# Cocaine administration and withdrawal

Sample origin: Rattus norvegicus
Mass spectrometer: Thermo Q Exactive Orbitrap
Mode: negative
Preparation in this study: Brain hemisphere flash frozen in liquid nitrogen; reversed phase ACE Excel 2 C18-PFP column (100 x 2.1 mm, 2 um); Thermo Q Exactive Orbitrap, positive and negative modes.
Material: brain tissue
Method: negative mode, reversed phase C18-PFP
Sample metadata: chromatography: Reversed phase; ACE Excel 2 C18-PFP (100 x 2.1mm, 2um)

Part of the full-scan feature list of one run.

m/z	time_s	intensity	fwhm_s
730.5	237	6.0e3	4
853.8	237	5.7e3	3
352.3	237	5.6e3	2
810.8	237	5.5e3	4
907.4	237	3.3e4	3
544.0	237	1.4e4	3
787.3	237	9.8e3	2
992.6	237	8.7e3	4
731.1	238	2.2e4	2
584.5	238	8.5e3	3
629.7	238	8.3e3	3
411.3	238	8.3e3	2
265.1	238	1.7e4	2
974.8	238	1.2e4	3
670.5	239	5.8e3	3
274.2	239	2.1e4	2
242.2	239	1.7e4	2
298.2	240	1.2e4	2
444.3	240	1.1e4	2
896.9	240	1.0e4	2
646.7	240	8.3e3	3
896.1	240	8.2e3	3
834.1	240	5.7e3	4
862.9	241	1.1e4	3
959.2	241	9.6e3	3
791.3	241	9.6e3	3
557.2	241	7.4e3	5
397.1	241	5.8e3	2
765.9	241	7.8e3	4
458.4	241	5.6e3	3
574.5	242	2.2e4	2
783.1	242	5.5e3	3
930.4	242	1.6e4	2
510.2	242	1.2e4	4
697.8	242	7.8e3	4
282.2	242	7.5e3	3
585.6	242	5.9e3	2
940.6	243	1.2e4	2
442.3	243	1.1e4	2
758.2	243	9.6e3	3
939.5	243	7.8e3	5
568.5	243	7.1e3	2
332.2	244	2.2e4	2
909.5	244	9.3e3	3
469.2	244	8.6e3	2
714.8	244	7.2e3	3
939.2	244	6.3e3	2
606.3	244	5.7e3	4
253.1	245	1.1e4	3
377.2	245	1.1e4	2
734.0	245	8.4e3	2
715.2	245	8.2e3	4
978.6	245	7.0e3	2
566.2	245	6.2e3	4
317.2	245	5.9e3	2
410.3	245	2.1e4	2
828.1	245	7.5e3	1
413.3	245	6.0e3	2
432.3	245	5.7e3	3
155.2	245	1.4e4	2
911.2	245	5.7e3	4
154.3	245	5.5e3	2
271.3	246	1.6e4	2
728.1	246	6.0e3	2
313.2	246	6.0e3	2
828.7	246	1.6e4	3
983.2	246	6.2e3	2
571.2	246	5.9e3	4
593.0	247	1.3e4	3
552.4	247	1.0e4	3
321.2	247	9.6e3	2
984.2	247	8.9e3	3
444.3	247	3.7e4	2
531.3	247	2.9e4	3
525.3	247	6.5e3	4
355.2	248	2.8e4	2
143.1	248	2.4e4	2
141.1	248	1.5e4	2
930.2	248	1.2e4	3
628.8	248	8.1e3	2
443.3	248	6.7e3	2
954.6	248	5.7e3	2
274.2	248	3.9e4	2
594.3	248	3.1e4	2
700.6	248	2.7e4	2
296.5	248	1.8e4	3
616.2	248	1.1e4	2
442.3	248	1.0e4	3
145.1	248	9.6e3	10
305.2	248	8.6e3	2
614.7	248	8.2e3	4
544.3	248	6.2e3	3
111.1	248	5.7e3	2
362.3	248	5.6e3	5
469.3	248	5.5e3	2
681.7	248	1.1e4	2
294.1	249	9.4e3	2
906.3	249	7.8e3	2
410.3	249	1.7e4	2
768.4	249	8.4e3	5
332.2	249	6.4e3	2
253.2	250	7.9e3	3
127.1	250	6.1e3	2
466.2	250	1.2e4	2
250.6	250	9.4e3	3
196.2	251	1.2e4	2
528.4	251	7.5e3	3
791.3	252	2.9e4	3
281.2	252	1.5e4	3
471.3	253	3.9e4	2
385.0	253	2.6e4	2
493.3	253	1.1e4	4
235.2	253	7.4e3	3
437.4	253	6.6e3	3
539.3	253	5.8e3	2
446.3	253	4.1e4	2
468.4	253	7.0e3	2
307.2	254	6.2e3	2
495.4	254	7.9e3	2
297.3	254	7.9e3	2
596.3	254	6.5e3	2
436.5	254	5.8e3	4
414.4	255	2.8e4	3
395.3	256	2.7e4	2
602.7	256	1.4e4	3
804.2	256	3.0e4	4
676.6	256	9.8e3	3
413.3	256	7.6e3	3
986.9	257	1.1e4	3
281.2	257	2.2e4	4
378.3	257	8.2e3	3
431.3	257	2.1e4	2
434.2	257	1.5e4	2
456.2	257	5.5e3	5
549.4	258	3.9e4	2
571.4	258	6.9e3	2
250.4	258	5.9e3	2
347.3	259	1.1e4	2
471.3	259	1.0e4	3
539.3	259	5.5e3	3
299.2	259	1.2e4	2
487.3	260	1.2e4	3
404.3	260	7.6e3	2
314.1	260	1.3e4	2
336.2	260	6.1e3	2
420.1	260	5.6e3	1
414.3	261	8.4e3	3
397.3	261	7.0e3	2
423.3	261	1.7e4	3
906.3	261	1.3e4	2
227.2	261	7.5e3	7
250.9	261	6.3e3	6
745.0	262	1.9e4	2
226.2	262	1.4e4	2
410.3	263	1.4e4	4
252.1	263	1.1e4	4
242.1	263	1.0e4	2
351.3	263	9.6e3	2
329.2	263	6.6e3	3
342.1	263	8.8e3	3
254.1	263	6.2e3	4
229.1	264	1.9e4	2
413.2	264	1.4e4	2
307.2	264	3.6e4	2
142.1	264	3.5e4	2
391.1	264	1.4e4	2
206.2	264	8.4e3	3
519.2	264	7.2e3	2
496.9	264	6.8e3	2
347.2	264	5.7e3	3
331.2	265	3.0e4	2
297.3	265	1.5e4	2
313.0	265	5.8e3	2
395.3	265	2.0e4	2
346.1	265	1.6e4	2
955.4	266	1.6e4	2
970.7	266	1.1e4	2
188.2	267	1.6e4	2
809.0	267	7.2e3	6
493.4	267	2.6e4	2
187.1	267	2.3e4	2
235.2	267	1.9e4	2
304.2	267	1.2e4	2
466.3	267	9.2e3	3
598.8	267	6.5e3	3
239.1	268	7.8e3	3
355.2	269	1.8e4	2
338.3	269	7.1e3	2
354.3	269	6.6e3	3
250.6	270	8.9e3	6
955.5	270	1.2e4	3
954.9	270	8.4e3	4
795.6	270	6.8e3	3
959.4	271	9.2e3	4
621.1	271	9.0e3	3
704.9	271	7.0e3	3
616.3	271	6.1e3	3
493.3	271	4.2e4	2
235.2	271	3.2e4	2
515.3	271	2.8e4	2
528.3	271	1.0e4	2
598.9	271	9.8e3	1
987.4	271	5.8e3	3
166.2	272	1.9e4	2
424.3	272	8.8e3	2
882.7	272	7.7e3	2
355.3	272	1.9e4	2
356.4	272	1.0e4	5
439.2	272	7.5e3	4
461.2	272	5.7e3	3
444.3	272	2.4e4	2
268.1	272	7.4e3	2
367.2	272	7.3e3	4
390.3	272	6.0e3	3
607.4	273	8.7e3	2
341.2	273	3.1e4	2
951.9	273	1.8e4	3
761.2	273	1.1e4	3
436.2	273	8.1e3	3
425.2	273	8.1e3	6
392.3	274	1.8e4	2
229.0	274	1.1e4	6
211.1	274	2.0e4	2
414.3	274	1.1e4	3
174.2	274	8.6e3	2
215.2	275	1.2e4	2
283.2	275	1.2e4	2
505.3	275	7.7e3	2
403.3	275	2.5e4	2
508.7	275	5.5e3	4
307.2	276	1.1e4	2
356.7	276	6.7e3	6
558.0	276	6.6e3	3
250.8	276	8.4e3	14
338.3	276	6.8e3	6
476.3	276	6.7e3	3
401.0	276	5.9e3	7
446.3	277	8.8e3	5
262.1	277	1.2e4	2
278.2	277	1.0e4	2
557.6	277	9.6e3	3
366.2	277	7.9e3	7
388.3	277	7.6e3	10
580.0	277	5.9e3	4
452.2	278	2.4e4	5
474.3	278	1.3e4	6
209.1	278	8.1e3	2
530.0	278	6.7e3	4
328.5	278	5.7e3	2
621.4	278	3.1e4	3
424.3	278	1.4e4	4
291.1	278	6.1e3	5
187.1	278	5.5e3	2
376.9	279	4.1e4	2
609.3	279	1.7e4	2
398.9	279	1.7e4	2
587.9	279	1.4e4	1
631.3	279	9.6e3	3
586.4	279	9.3e3	2
421.0	279	7.3e3	2
653.1	279	7.0e3	1
299.3	280	2.7e4	2
649.3	280	1.1e4	2
236.2	280	9.8e3	3
883.4	280	6.9e3	3
460.4	280	6.8e3	3
416.3	280	6.7e3	7
605.1	280	6.0e3	3
777.4	280	5.6e3	2
416.9	280	2.3e4	2
439.2	280	1.9e4	2
667.3	280	1.3e4	2
522.7	280	1.1e4	4
689.4	280	9.4e3	2
645.8	280	9.1e3	3
373.3	280	7.5e3	5
901.5	280	7.5e3	2
391.3	280	6.6e3	2
493.2	280	6.7e3	3
375.1	281	6.0e3	4
765.2	281	6.4e3	6
593.4	281	5.5e3	2
315.2	282	6.6e3	5
169.1	282	5.8e3	3
269.1	282	6.5e3	2
974.8	282	6.1e3	4
253.2	283	7.9e3	2
364.2	283	4.1e4	2
448.0	283	1.0e4	2
441.1	283	7.9e3	3
492.1	283	6.6e3	2
357.1	284	3.7e4	3
339.3	284	1.5e4	2
271.2	284	1.4e4	2
272.5	284	6.4e3	4
378.4	284	6.4e3	5
487.5	284	6.2e3	2
999.6	284	5.9e3	2
377.2	284	1.4e4	3
206.9	284	6.6e3	3
440.4	285	7.4e3	6
301.1	285	1.3e4	2
101.0	285	9.0e3	77
401.0	285	8.3e3	11
272.9	286	7.9e3	11
320.2	287	3.8e4	2
425.2	287	2.6e4	2
303.1	287	1.7e4	2
342.3	287	1.5e4	2
213.1	287	1.2e4	3
340.3	287	7.7e3	4
448.2	287	7.2e3	3
193.1	287	7.2e3	2
356.3	287	1.4e4	3
281.3	287	7.5e3	2
359.2	288	3.9e4	2
309.2	288	8.1e3	3
348.1	288	1.4e4	2
250.8	288	1.1e4	10
350.1	288	1.0e4	2
502.3	288	1.0e4	3
374.3	289	3.0e4	2
227.2	289	1.6e4	2
505.6	289	1.5e4	2
507.1	289	8.5e3	2
465.7	289	6.4e3	4
679.6	289	6.1e3	2
861.5	289	1.0e4	3
506.1	289	1.0e4	3
527.4	289	8.6e3	2
209.2	289	7.7e3	2
478.3	289	5.6e3	3
428.3	290	3.6e4	2
405.5	290	2.7e4	2
534.1	290	2.0e4	2
511.8	290	1.6e4	2
369.3	290	1.2e4	2
317.2	290	1.0e4	2
859.2	290	8.8e3	4
477.3	290	8.4e3	3
370.3	290	7.6e3	2
471.3	290	6.2e3	3
500.2	290	5.9e3	3
465.1	290	5.6e3	5
835.5	290	5.5e3	3
880.5	290	5.5e3	2
427.3	290	6.9e3	3
172.1	290	6.4e3	4
345.5	291	2.7e4	2
344.5	291	2.5e4	2
343.5	291	1.7e4	2
327.3	291	1.1e4	2
342.4	291	9.7e3	3
989.1	291	7.8e3	2
341.4	291	6.6e3	3
367.3	291	5.5e3	7
999.8	291	3.0e4	2
857.1	291	2.9e4	2
335.2	292	3.0e4	2
419.0	292	1.7e4	2
325.3	292	1.2e4	2
441.3	292	1.2e4	2
914.8	292	1.1e4	2
871.9	292	7.2e3	2
563.4	292	6.8e3	4
322.4	292	5.8e3	2
337.3	292	2.5e4	2
693.5	292	1.5e4	2
915.1	292	7.9e3	2
762.4	292	7.5e3	3
239.2	293	7.8e3	6
928.8	293	6.0e3	4
287.2	293	3.5e4	2
416.3	293	1.8e4	2
455.3	293	1.3e4	2
348.3	293	1.0e4	2
357.3	293	7.2e3	5
386.4	293	6.6e3	5
397.3	294	4.2e4	2
944.7	294	1.4e4	3
837.7	294	1.0e4	2
499.7	294	9.1e3	2
481.1	294	8.7e3	2
893.6	294	6.3e3	3
446.3	294	5.7e3	2
959.0	294	3.8e4	2
229.2	294	2.5e4	2
491.2	294	1.0e4	3
479.4	294	6.4e3	2
381.2	294	3.6e4	2
380.1	294	2.1e4	2
195.2	294	1.6e4	2
303.1	294	1.0e4	2
223.0	294	9.5e3	2
355.2	294	9.5e3	6
938.8	294	9.5e3	3
950.6	294	8.7e3	3
520.3	294	8.5e3	2
404.3	294	7.9e3	2
236.1	294	6.9e3	2
